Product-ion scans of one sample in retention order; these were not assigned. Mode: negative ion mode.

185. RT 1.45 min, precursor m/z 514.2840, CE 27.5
514.2843:100 487.5319:2 360.9016:2 356.0374:1 347.2875:1 333.1547:1 145.9207:1 91.9764:10 71.0372:1

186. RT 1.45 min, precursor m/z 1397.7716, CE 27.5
991.1273:87 930.7826:100 839.8198:89 706.6210:78 548.1948:88 537.5815:85 478.9574:85 121.1165:74

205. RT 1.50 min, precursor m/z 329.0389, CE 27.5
311.0200:81 301.0355:100 285.0407:10 283.0251:27 267.0302:10 259.0619:4 257.0464:7 255.0301:6 243.0296:4 241.0604:8 237.0201:4 231.0300:3 214.0041:32 201.1143:3 199.1345:4 187.9885:4 185.9732:6 171.1039:3

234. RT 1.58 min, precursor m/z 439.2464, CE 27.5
347.0959:57 294.4023:57 292.8832:58 221.4569:65 199.4717:53 172.3583:58 166.7563:55 112.4502:49 96.6241:53 91.9759:100 80.6646:48 79.5298:50 58.5661:44 51.2295:55

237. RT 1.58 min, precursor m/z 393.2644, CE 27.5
393.2650:100 364.2641:2 346.0916:2 207.7741:2 176.9603:2 99.0895:2 91.9776:3 91.9725:2 74.0093:2 69.0796:1

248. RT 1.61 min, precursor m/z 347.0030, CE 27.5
347.0041:66 328.9921:100 257.0076:85 252.9693:13 152.1777:14 114.1367:14 108.8725:12 104.0219:14 91.9742:16

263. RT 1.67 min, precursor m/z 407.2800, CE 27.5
407.2805:100 91.9736:1

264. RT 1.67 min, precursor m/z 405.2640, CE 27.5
405.2650:100 327.7086:1 312.8375:1 236.1046:1 109.0677:1 100.9340:1 91.9770:1

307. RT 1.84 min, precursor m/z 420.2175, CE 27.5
316.2049:58 166.0987:62 98.0594:55 91.9768:100 84.9141:51

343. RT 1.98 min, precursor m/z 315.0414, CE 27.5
315.0418:100 289.0622:5 271.0517:12 199.0309:1 157.0173:1 135.0315:1 91.9725:1

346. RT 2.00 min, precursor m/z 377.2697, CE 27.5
377.2701:100 331.2629:1

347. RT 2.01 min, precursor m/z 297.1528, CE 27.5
297.1532:100 183.0139:2 170.8872:1 134.1195:1 106.9273:1 91.9754:2 88.0274:1

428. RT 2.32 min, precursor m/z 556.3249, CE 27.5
452.2810:5 271.2283:6 227.2021:14 89.0250:100

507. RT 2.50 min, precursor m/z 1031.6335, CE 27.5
564.8522:12 478.2958:73 452.2819:11 389.3432:10 382.1587:9 365.9498:11 309.2977:10 279.2329:16 253.2176:100 137.0403:11 121.0746:12 91.9778:38 91.9716:21

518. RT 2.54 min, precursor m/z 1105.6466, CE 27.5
620.9589:38 552.3062:71 478.2958:100 327.2353:61 253.2186:62 91.9765:98 91.9113:34 77.0086:32

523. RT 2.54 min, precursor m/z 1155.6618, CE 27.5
597.3911:13 552.3086:77 528.3118:75 363.1538:14 327.2335:75 303.2339:100 283.2450:32 242.0820:17 224.0710:39 179.7983:14 134.8893:16 91.9766:59

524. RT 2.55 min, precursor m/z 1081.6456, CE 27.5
744.7054:6 528.3102:68 478.2938:90 303.2334:100 253.2177:87 242.0799:7 224.0697:22 91.9775:9

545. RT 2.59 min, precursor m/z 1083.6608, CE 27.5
504.3102:83 279.2332:100 224.0699:8

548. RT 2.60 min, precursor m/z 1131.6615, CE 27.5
552.3063:10 528.3096:69 504.3083:7 327.2338:6 303.2330:100 279.2336:12 259.2435:6 242.0805:5 224.0703:15 91.9771:4

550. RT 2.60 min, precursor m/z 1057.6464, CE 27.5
897.5255:8 504.3104:88 478.2942:92 279.2329:100 253.2178:93 224.0715:8 219.1404:9 106.0413:8 103.9785:7 96.8938:7 91.9755:9 76.9101:7

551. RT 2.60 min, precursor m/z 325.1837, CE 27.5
325.1844:100 183.0135:2 158.1227:1 149.0790:1 108.9552:1 91.9745:1

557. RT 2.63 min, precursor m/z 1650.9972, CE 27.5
1228.4966:12 528.3101:100 504.3101:61 303.2335:86 279.2340:54 130.1521:7

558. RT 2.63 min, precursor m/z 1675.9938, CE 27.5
720.4787:100 534.1360:85 450.8514:77 225.2226:67 155.6254:56 140.5699:49 130.1061:48

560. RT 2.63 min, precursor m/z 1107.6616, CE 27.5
528.3100:74 504.3101:82 303.2330:92 279.2331:100 259.2438:5 242.0799:5 224.0698:18 91.9753:3

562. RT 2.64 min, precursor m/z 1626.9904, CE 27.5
528.3109:54 528.2357:4 504.3105:100 303.2333:47 279.2330:90 242.0815:3 224.0700:11

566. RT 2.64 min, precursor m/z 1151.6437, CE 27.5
750.7925:5 638.4910:5 504.3097:19 487.6664:4 381.8390:5 279.2329:17 269.1224:5 241.0600:5 165.8345:5 140.1582:4 112.9872:100 98.9206:4 91.9767:10 89.0252:26

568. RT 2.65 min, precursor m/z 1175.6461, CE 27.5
761.9420:15 623.2023:15 436.2033:14 354.1068:14 268.1433:14 119.0202:11 112.9871:100 111.8855:12 91.9799:26 91.9736:79 89.0250:16

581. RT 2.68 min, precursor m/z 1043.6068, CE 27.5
500.2806:28 303.2333:100 98.1065:16 91.9740:54

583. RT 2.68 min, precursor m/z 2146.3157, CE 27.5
2051.6448:17 839.2440:13 747.4046:14 617.0759:14 528.3115:26 504.3099:100 303.2337:28 279.2341:69 256.6100:8 255.3813:10 205.9449:7

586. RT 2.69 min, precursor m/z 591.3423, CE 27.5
576.5433:4 531.3262:16 408.6609:5 306.2523:100 305.2484:51 304.2364:15 303.2320:7 202.1907:3 163.8535:3 159.1849:4 138.1192:3 136.1443:3 91.9778:9 53.9735:3

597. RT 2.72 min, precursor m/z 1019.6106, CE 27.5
542.3118:3 500.2791:34 476.2785:6 303.2332:100 279.2584:3 279.2336:16 259.2432:4 232.1474:3 214.0510:4 196.0390:10 140.0132:4 91.9767:7 91.9718:4

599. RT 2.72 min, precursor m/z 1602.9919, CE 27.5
504.3105:100 279.2332:77 224.0699:4

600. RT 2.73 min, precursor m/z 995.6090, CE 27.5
476.2788:36 279.2331:100 196.0381:9 91.9758:8

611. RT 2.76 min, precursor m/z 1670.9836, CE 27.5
1334.7869:100 368.0763:66 355.0851:76 300.4672:64 206.8837:59 202.3387:57 157.5359:44 117.5255:60

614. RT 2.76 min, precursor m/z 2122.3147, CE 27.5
2016.2395:33 1803.5222:39 1033.1974:31 828.8040:30 612.4924:28 610.0090:29 504.3115:100 450.9550:26 372.7210:25 367.6675:25 298.3217:23 279.2328:46 203.9107:18 175.0068:22

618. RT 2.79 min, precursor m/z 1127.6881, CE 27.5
978.6716:36 530.4642:39 119.9435:26 91.9784:48 91.9725:72 89.0252:100

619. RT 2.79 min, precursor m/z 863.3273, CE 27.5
795.6562:47 679.9655:42 404.9687:47 344.0012:44 260.2644:46 91.9733:100

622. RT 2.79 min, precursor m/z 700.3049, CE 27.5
377.4117:42 367.0591:36 293.7943:34 127.9681:31 91.9768:100 52.9048:31

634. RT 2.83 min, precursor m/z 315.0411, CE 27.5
315.0421:100 271.0522:10 234.1994:3 231.0346:3 218.9347:3 111.8609:3 99.1357:3 90.8661:3

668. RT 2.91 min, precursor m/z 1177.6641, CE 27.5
921.8691:27 700.1697:23 498.6783:21 450.7064:22 338.4207:20 297.0612:23 255.2345:21 166.0549:21 157.9041:20 150.9990:19 112.9871:100 91.9786:68 91.9724:58 81.9716:17

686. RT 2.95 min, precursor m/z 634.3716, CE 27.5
546.8257:3 530.3257:3 305.2490:18 112.0695:3 91.9772:5 89.0252:100

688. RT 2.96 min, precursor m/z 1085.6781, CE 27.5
530.3259:68 480.3096:44 305.2490:87 255.2334:100 255.2053:3 242.0798:4 224.0702:8 91.9737:3

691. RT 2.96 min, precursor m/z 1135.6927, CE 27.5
1034.5878:6 530.3259:77 340.0660:5 305.2487:100 281.2466:8 224.0703:10 122.0154:5 91.9749:17 84.0737:5

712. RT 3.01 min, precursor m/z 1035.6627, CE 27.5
480.3099:70 255.2332:100 91.9754:5

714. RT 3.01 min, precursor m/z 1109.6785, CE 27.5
1067.5746:14 1037.2495:14 712.9195:12 667.7410:13 554.3249:75 548.2850:13 530.3220:16 480.3095:70 329.2481:73 305.2487:19 279.2326:13 271.3268:13 255.2333:100 135.0797:12 123.8407:12 91.9776:31

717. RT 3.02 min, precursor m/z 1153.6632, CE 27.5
230.3430:17 126.6045:21 120.0573:17 112.9872:100 92.7527:14 91.9750:97 91.7749:16

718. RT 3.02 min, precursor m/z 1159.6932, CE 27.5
1081.9524:36 979.9441:37 419.6544:35 329.2489:36 305.2488:69 155.9132:28 91.9788:76 91.9723:100

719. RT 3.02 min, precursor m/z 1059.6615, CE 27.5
504.3102:97 480.3091:87 409.6774:40 361.3333:35 279.2356:77 255.2343:100 243.9301:38 127.9409:34 112.8747:34 101.1161:35 91.9762:54

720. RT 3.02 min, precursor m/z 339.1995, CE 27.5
339.2002:100 312.3066:1 183.0144:2 91.9755:9

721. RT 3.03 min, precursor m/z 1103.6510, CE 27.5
846.0867:9 629.7086:9 496.5186:10 481.7862:9 480.3119:19 307.8342:9 281.2483:8 255.2333:24 112.9872:100 91.9769:42

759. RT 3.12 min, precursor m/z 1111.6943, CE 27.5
1082.2172:10 757.9750:9 556.3448:8 530.3238:48 506.3201:36 331.2655:9 305.2490:86 281.2485:100 224.0690:15 205.1141:9 130.0240:8 91.9742:21

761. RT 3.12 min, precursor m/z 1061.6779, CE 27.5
506.3253:38 480.3100:56 281.2487:100 255.2334:51 242.0800:3 224.0697:4

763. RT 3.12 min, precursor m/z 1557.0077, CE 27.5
506.3260:42 480.3813:4 480.3101:100 281.2488:64 255.2336:61 224.0702:6

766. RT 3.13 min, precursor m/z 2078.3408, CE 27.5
1328.0151:7 655.6835:5 583.1287:6 531.3298:10 530.3270:31 506.3271:9 481.3137:44 480.3106:100 446.6690:5 387.8054:5 343.6203:5 338.4804:5 315.6497:5 306.2519:9 305.2485:22 291.8743:5 281.2472:13 274.8071:4 256.2367:16 255.2332:62 224.0703:11 184.7716:4

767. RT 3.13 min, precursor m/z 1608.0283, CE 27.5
1333.6476:44 782.1579:41 530.3225:54 506.3214:51 480.3088:100 459.1636:28 374.6757:28 305.2498:44 283.3353:26 281.2485:87 262.4595:25 258.3343:26 255.2338:66 209.9785:23 145.4614:18

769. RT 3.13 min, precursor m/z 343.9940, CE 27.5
343.9959:62 300.0047:100 256.0151:58 248.0368:15 227.9846:24 158.9648:12 103.9216:14 91.9767:28

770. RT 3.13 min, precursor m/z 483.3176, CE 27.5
483.3213:16 258.2420:62 257.2395:63 256.2366:100 256.2097:5 255.2332:47 226.0748:8 225.0739:6 224.0707:5 91.9743:6

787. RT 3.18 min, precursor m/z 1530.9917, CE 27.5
480.3100:100 255.2332:74 224.0706:5

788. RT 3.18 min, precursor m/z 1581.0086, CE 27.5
1123.0951:8 929.8710:7 863.1958:8 530.3253:40 480.3098:100 458.7188:7 410.6955:6 393.7006:7 347.2250:6 305.2498:49 255.2336:59 224.0707:6 172.9998:4 162.3719:4 122.9982:4

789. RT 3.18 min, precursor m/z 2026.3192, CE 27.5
978.8118:6 879.7297:7 480.3088:100 275.7903:5 264.1816:4 255.2332:46 233.9726:5 213.0936:5 167.3153:4 161.4008:4

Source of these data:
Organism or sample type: Mus musculus
Mass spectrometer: Thermo Q Exactive Orbitrap
Sample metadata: material: blood plasma; treatment: vehicle; medium: linoleic acid-enriched diet; sample source: Plasma; chromatography: Reversed phase; Thermo Acclaim C30 (150 x 2.1mm,3um); diet: LA
Project: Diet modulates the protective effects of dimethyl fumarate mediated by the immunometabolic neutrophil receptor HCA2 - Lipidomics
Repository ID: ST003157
